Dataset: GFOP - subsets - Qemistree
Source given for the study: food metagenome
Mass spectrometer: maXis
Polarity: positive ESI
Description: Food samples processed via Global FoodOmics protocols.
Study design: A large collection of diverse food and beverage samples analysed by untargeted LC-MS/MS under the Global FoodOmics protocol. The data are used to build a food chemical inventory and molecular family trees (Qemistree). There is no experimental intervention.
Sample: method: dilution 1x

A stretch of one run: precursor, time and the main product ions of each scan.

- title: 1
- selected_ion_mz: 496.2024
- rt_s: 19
[137.059, 100]; [138.062, 10]
[154.085, 30]; [155.088, 3]

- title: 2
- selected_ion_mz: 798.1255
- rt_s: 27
[160.074, 100]; [161.078, 13]
[177.102, 23]; [178.103, 2]
[180.101, 33]; [181.104, 3]
[365.104, 2]; [622.029, 17]
[623.035, 3]

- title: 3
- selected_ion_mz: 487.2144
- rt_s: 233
[335.096, 14]; [487.216, 100]

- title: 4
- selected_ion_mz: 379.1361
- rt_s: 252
[185.041, 8]; [201.051, 5]
[216.074, 57]; [217.079, 28]
[379.136, 100]

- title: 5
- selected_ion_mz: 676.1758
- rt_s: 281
[109.027, 5]; [127.037, 3]
[147.043, 63]; [148.047, 5]
[169.027, 6]; [169.047, 15]
[187.058, 5]; [209.041, 30]
[229.047, 8]; [273.076, 5]
[287.072, 7]; [315.087, 8]
[345.048, 4]; [415.101, 22]
[416.103, 4]; [433.110, 100]
[434.114, 16]; [619.167, 7]

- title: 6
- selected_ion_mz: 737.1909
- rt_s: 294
[163.037, 4]; [185.018, 3]
[209.041, 11]; [245.043, 2]
[251.051, 1]; [269.057, 1]
[329.082, 4]; [431.093, 9]
[432.096, 2]; [449.103, 20]
[450.111, 6]; [451.110, 2]
[677.166, 2]; [678.173, 1]
[737.192, 100]

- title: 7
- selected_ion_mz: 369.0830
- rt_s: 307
[91.053, 5]; [98.975, 14]
[109.027, 10]; [116.985, 8]
[119.048, 23]; [127.038, 7]
[140.984, 11]; [147.043, 100]
[148.046, 9]; [158.995, 15]
[169.050, 5]; [173.011, 5]
[177.005, 13]; [187.027, 6]
[201.006, 8]; [243.016, 5]
[261.027, 6]; [285.025, 5]

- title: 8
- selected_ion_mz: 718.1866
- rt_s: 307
[109.028, 6]; [127.038, 19]
[147.043, 84]; [148.046, 7]
[169.026, 9]; [169.048, 23]
[187.059, 10]; [209.041, 47]
[229.048, 9]; [229.070, 15]
[251.051, 9]; [315.085, 13]
[329.083, 11]; [387.060, 7]
[415.100, 38]; [433.110, 100]
[434.112, 13]; [661.172, 10]

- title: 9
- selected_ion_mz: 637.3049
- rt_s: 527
[147.115, 11]; [239.047, 9]
[337.024, 41]; [338.027, 5]
[393.084, 68]; [394.087, 9]
[469.114, 5]; [470.121, 4]
[525.180, 44]; [526.183, 9]
[581.240, 100]; [582.248, 47]
[583.253, 6]; [637.305, 37]

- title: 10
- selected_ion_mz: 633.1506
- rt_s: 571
[223.062, 7]; [224.062, 5]
[225.062, 7]; [285.008, 5]
[286.010, 3]; [287.004, 6]
[299.065, 5]; [300.061, 6]
[301.059, 8]; [355.070, 9]
[356.073, 10]; [357.066, 20]
[358.070, 6]; [359.064, 3]
[360.027, 3]; [361.025, 3]
[362.025, 3]; [633.150, 100]

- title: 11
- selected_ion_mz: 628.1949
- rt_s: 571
[149.045, 9]; [167.054, 9]
[223.062, 44]; [224.060, 11]
[225.042, 24]; [266.999, 12]
[281.050, 13]; [285.008, 41]
[297.081, 9]; [299.060, 51]
[300.059, 10]; [355.069, 100]
[356.069, 29]; [357.065, 20]
[359.027, 26]; [371.100, 22]
[372.104, 10]; [429.091, 8]

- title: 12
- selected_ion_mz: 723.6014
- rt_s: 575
[579.527, 1]; [723.602, 100]
